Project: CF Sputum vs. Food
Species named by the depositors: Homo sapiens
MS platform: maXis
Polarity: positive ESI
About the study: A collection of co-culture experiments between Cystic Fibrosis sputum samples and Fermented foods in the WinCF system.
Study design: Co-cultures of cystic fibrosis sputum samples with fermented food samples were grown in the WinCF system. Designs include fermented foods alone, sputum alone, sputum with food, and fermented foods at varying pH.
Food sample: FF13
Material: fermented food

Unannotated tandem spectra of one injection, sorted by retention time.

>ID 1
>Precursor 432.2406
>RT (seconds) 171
M/Z | Relative
:--- | :---
86.058 | 33
115.083 | 33
127.086 | 42
127.115 | 23
143.115 | 59
155.082 | 100
171.113 | 30
183.146 | 27
186.167 | 36
195.089 | 24
229.156 | 45
240.178 | 25
261.146 | 50
268.136 | 25
302.168 | 46
379.730 | 25
399.192 | 31
425.228 | 27

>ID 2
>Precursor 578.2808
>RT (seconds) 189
M/Z | Relative
:--- | :---
86.096 | 17
106.076 | 13
136.073 | 26
214.152 | 15
231.097 | 100
232.115 | 13
270.138 | 13
284.168 | 14
344.168 | 13
394.161 | 33
411.714 | 14
436.214 | 14
440.243 | 13
445.242 | 20
456.209 | 26
490.204 | 17
496.761 | 24
576.299 | 14

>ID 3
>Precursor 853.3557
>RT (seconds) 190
M/Z | Relative
:--- | :---
170.104 | 8
180.106 | 10
213.084 | 8
231.094 | 11
242.111 | 9
317.938 | 9
350.935 | 8
402.171 | 9
407.191 | 100
408.195 | 34
429.162 | 15
536.241 | 12
559.341 | 8
652.255 | 9
688.283 | 13
719.932 | 8
851.393 | 9
853.355 | 35

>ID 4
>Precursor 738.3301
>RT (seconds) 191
M/Z | Relative
:--- | :---
129.063 | 11
143.123 | 10
176.064 | 9
204.080 | 9
213.080 | 12
232.114 | 12
327.177 | 10
343.219 | 10
361.186 | 11
402.907 | 11
451.551 | 10
476.053 | 10
490.228 | 13
508.242 | 100
509.241 | 16
553.321 | 13
584.635 | 12
702.326 | 11

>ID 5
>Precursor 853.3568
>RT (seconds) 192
M/Z | Relative
:--- | :---
189.103 | 11
300.119 | 18
318.126 | 12
361.085 | 10
407.194 | 100
408.194 | 40
429.165 | 14
542.240 | 10
544.223 | 10
603.263 | 10
627.264 | 11
667.021 | 11
671.282 | 10
686.943 | 12
688.273 | 15
689.270 | 15
799.330 | 9
853.348 | 15

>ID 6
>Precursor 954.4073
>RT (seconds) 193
M/Z | Relative
:--- | :---
286.135 | 11
424.382 | 13
468.197 | 13
508.238 | 100
508.294 | 15
509.245 | 19
563.222 | 12
602.283 | 14
632.222 | 14
655.657 | 13
655.779 | 15
668.078 | 13
674.294 | 12
702.291 | 18
789.339 | 13
794.314 | 12
952.440 | 12
954.419 | 37

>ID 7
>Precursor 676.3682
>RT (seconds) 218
M/Z | Relative
:--- | :---
101.070 | 28
129.072 | 16
129.097 | 30
157.100 | 28
229.154 | 85
237.045 | 15
257.157 | 26
264.137 | 25
266.988 | 13
285.155 | 100
285.209 | 15
286.157 | 30
292.123 | 24
392.219 | 14
416.693 | 13
448.215 | 53
563.703 | 15
635.279 | 13

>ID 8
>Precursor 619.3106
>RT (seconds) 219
M/Z | Relative
:--- | :---
120.079 | 92
169.074 | 82
183.147 | 100
191.045 | 79
199.172 | 75
225.086 | 91
243.143 | 79
263.142 | 91
266.011 | 83
276.134 | 87
279.139 | 77
308.102 | 92
338.192 | 82
343.100 | 94
365.153 | 81
415.983 | 84
531.265 | 82
549.302 | 94

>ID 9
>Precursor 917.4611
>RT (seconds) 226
M/Z | Relative
:--- | :---
53.976 | 66
174.939 | 57
304.213 | 69
309.135 | 62
325.159 | 53
381.300 | 62
384.154 | 56
469.233 | 60
556.240 | 50
563.132 | 53
574.203 | 87
642.152 | 55
658.520 | 58
687.289 | 85
786.374 | 89
787.342 | 56
892.318 | 52
917.449 | 100

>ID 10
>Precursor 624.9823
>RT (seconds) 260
M/Z | Relative
:--- | :---
298.093 | 26
376.006 | 27
379.062 | 17
456.924 | 19
457.979 | 18
459.952 | 18
460.984 | 18
528.001 | 44
538.891 | 20
540.003 | 17
553.909 | 24
605.959 | 55
606.954 | 56
607.958 | 100
608.965 | 41
609.959 | 67
622.033 | 59
622.977 | 17

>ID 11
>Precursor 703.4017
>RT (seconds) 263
M/Z | Relative
:--- | :---
120.082 | 12
183.146 | 23
201.124 | 12
202.120 | 13
213.087 | 21
298.175 | 25
306.182 | 12
326.172 | 100
327.174 | 25
352.016 | 12
379.288 | 15
411.263 | 14
425.234 | 14
439.251 | 38
493.268 | 14
538.328 | 43
557.335 | 12
703.401 | 29

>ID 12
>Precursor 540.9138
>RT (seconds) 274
M/Z | Relative
:--- | :---
121.027 | 14
142.950 | 15
152.997 | 30
210.066 | 18
225.059 | 15
226.059 | 20
352.949 | 48
354.944 | 51
379.035 | 49
380.034 | 20
381.030 | 100
382.036 | 41
382.069 | 13
409.024 | 14
442.933 | 24
445.934 | 25
538.918 | 19
540.913 | 23

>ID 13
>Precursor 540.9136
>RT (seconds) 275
M/Z | Relative
:--- | :---
85.883 | 14
112.115 | 12
186.946 | 13
200.952 | 28
210.065 | 16
245.047 | 13
307.289 | 12
312.858 | 12
352.951 | 100
354.945 | 62
355.949 | 15
379.029 | 45
380.032 | 37
381.030 | 83
385.960 | 13
441.223 | 12
538.906 | 20
540.915 | 91

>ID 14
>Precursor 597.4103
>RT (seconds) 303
M/Z | Relative
:--- | :---
132.100 | 27
147.122 | 16
185.130 | 17
277.215 | 17
290.845 | 18
319.247 | 16
337.253 | 37
338.257 | 22
412.285 | 100
413.288 | 67
430.293 | 18
431.307 | 21
488.295 | 17
504.265 | 64
505.271 | 28
522.267 | 20
523.273 | 19
538.935 | 18

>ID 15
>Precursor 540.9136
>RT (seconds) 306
M/Z | Relative
:--- | :---
153.000 | 45
200.956 | 19
202.954 | 20
209.059 | 13
210.066 | 24
211.071 | 20
352.947 | 94
353.952 | 23
354.946 | 87
355.948 | 25
379.032 | 100
379.079 | 13
380.036 | 25
381.031 | 87
382.036 | 24
383.037 | 13
538.916 | 22
540.913 | 70

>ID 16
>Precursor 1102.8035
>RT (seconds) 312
M/Z | Relative
:--- | :---
304.747 | 5
480.948 | 7
482.951 | 5
525.421 | 5
538.917 | 8
540.913 | 51
541.920 | 18
542.911 | 56
543.911 | 25
544.911 | 8
560.897 | 45
561.894 | 23
562.896 | 100
563.897 | 14
564.892 | 56
564.992 | 6
565.902 | 6
878.313 | 6

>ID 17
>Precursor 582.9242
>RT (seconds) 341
M/Z | Relative
:--- | :---
154.988 | 16
168.995 | 25
200.955 | 19
294.944 | 15
352.951 | 40
354.954 | 47
361.871 | 15
379.031 | 35
380.033 | 18
381.026 | 21
426.168 | 25
446.900 | 15
491.199 | 19
538.914 | 48
540.909 | 100
541.758 | 16
541.920 | 27
542.912 | 50

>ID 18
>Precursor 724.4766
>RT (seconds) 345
M/Z | Relative
:--- | :---
288.287 | 13
301.067 | 14
303.238 | 11
304.290 | 13
313.168 | 12
316.657 | 15
331.188 | 12
368.939 | 11
417.173 | 15
423.179 | 15
437.147 | 11
437.195 | 100
438.197 | 31
438.532 | 11
440.165 | 12
473.122 | 12
543.139 | 11
634.800 | 12

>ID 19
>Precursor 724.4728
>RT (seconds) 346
M/Z | Relative
:--- | :---
123.062 | 6
142.936 | 6
157.082 | 6
187.107 | 7
241.031 | 7
265.173 | 7
269.926 | 6
297.089 | 6
300.856 | 6
394.016 | 6
405.086 | 10
419.246 | 12
437.194 | 100
438.196 | 27
456.941 | 8
510.224 | 7
563.138 | 7
573.330 | 6

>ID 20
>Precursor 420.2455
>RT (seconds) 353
M/Z | Relative
:--- | :---
86.097 | 37
105.067 | 47
118.082 | 37
120.086 | 40
121.068 | 54
135.085 | 49
138.091 | 38
142.939 | 50
149.019 | 37
180.951 | 39
199.144 | 50
241.130 | 42
243.069 | 54
313.178 | 42
320.200 | 45
337.220 | 40
338.199 | 42
420.243 | 100

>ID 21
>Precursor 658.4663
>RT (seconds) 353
M/Z | Relative
:--- | :---
100.078 | 12
133.114 | 12
135.115 | 12
164.926 | 11
188.062 | 11
199.102 | 10
244.264 | 100
299.045 | 10
303.231 | 12
314.087 | 12
332.318 | 11
338.232 | 10
343.988 | 10
373.193 | 10
385.192 | 10
435.207 | 10
437.196 | 12
522.200 | 14

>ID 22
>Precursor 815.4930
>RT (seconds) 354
M/Z | Relative
:--- | :---
142.938 | 10
184.073 | 33
292.888 | 10
303.232 | 20
304.231 | 11
309.898 | 7
417.158 | 9
419.241 | 100
420.244 | 29
421.249 | 10
423.178 | 37
436.178 | 10
437.196 | 10
439.143 | 10
533.175 | 9
537.106 | 9
622.851 | 7
625.040 | 7

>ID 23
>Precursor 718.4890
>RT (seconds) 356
M/Z | Relative
:--- | :---
304.285 | 100
305.287 | 13
306.288 | 6
339.250 | 6
577.513 | 11

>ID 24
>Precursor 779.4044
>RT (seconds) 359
M/Z | Relative
:--- | :---
109.105 | 10
124.074 | 8
151.105 | 7
155.184 | 7
261.202 | 7
263.233 | 15
271.106 | 9
288.289 | 8
303.230 | 100
303.268 | 20
304.230 | 15
304.284 | 11
305.237 | 12
321.241 | 16
322.249 | 8
399.177 | 7
437.195 | 14
520.239 | 7

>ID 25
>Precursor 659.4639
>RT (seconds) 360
M/Z | Relative
:--- | :---
138.103 | 6
164.915 | 5
187.145 | 5
223.928 | 5
226.262 | 5
244.264 | 100
244.296 | 5
244.919 | 5
245.267 | 21
245.841 | 5
246.272 | 5
286.277 | 5
288.288 | 6
290.300 | 5
304.283 | 10
349.210 | 5
461.122 | 5
646.046 | 5

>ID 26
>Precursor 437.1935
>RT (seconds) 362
M/Z | Relative
:--- | :---
123.084 | 8
135.078 | 8
137.058 | 9
137.091 | 7
156.840 | 9
161.093 | 8
164.923 | 7
179.960 | 11
221.144 | 8
227.110 | 7
244.254 | 7
253.147 | 8
303.130 | 10
327.112 | 8
337.202 | 10
384.443 | 8
389.656 | 7
437.191 | 100

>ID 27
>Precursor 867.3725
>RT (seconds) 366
M/Z | Relative
:--- | :---
109.030 | 9
143.945 | 14
274.103 | 9
337.228 | 9
362.215 | 9
437.059 | 8
437.196 | 23
453.167 | 100
454.173 | 43
455.165 | 19
605.554 | 13
606.551 | 16
607.560 | 14
640.210 | 9
697.004 | 8
705.146 | 8
775.541 | 11
779.465 | 8

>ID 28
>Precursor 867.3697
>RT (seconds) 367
M/Z | Relative
:--- | :---
127.115 | 8
142.940 | 6
201.118 | 7
204.086 | 6
369.195 | 6
371.314 | 6
393.311 | 8
427.130 | 6
437.193 | 33
453.167 | 100
453.218 | 9
454.172 | 30
485.442 | 7
525.094 | 6
544.344 | 6
603.556 | 7
605.549 | 12
687.636 | 6

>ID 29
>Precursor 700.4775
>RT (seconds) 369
M/Z | Relative
:--- | :---
84.084 | 9
119.088 | 9
120.051 | 8
133.087 | 8
184.073 | 11
267.294 | 8
268.264 | 87
269.266 | 13
282.170 | 7
286.275 | 100
287.279 | 33
288.291 | 28
346.885 | 7
390.764 | 8
415.219 | 8
437.197 | 21
438.197 | 9
476.323 | 7

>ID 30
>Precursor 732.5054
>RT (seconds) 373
M/Z | Relative
:--- | :---
124.999 | 6
184.072 | 23
189.817 | 5
300.295 | 10
316.281 | 9
316.321 | 100
316.384 | 6
317.324 | 29
317.811 | 4
318.302 | 83
319.304 | 12
321.332 | 5
339.253 | 9
352.308 | 5
415.220 | 5
437.194 | 28
438.193 | 7
538.354 | 4
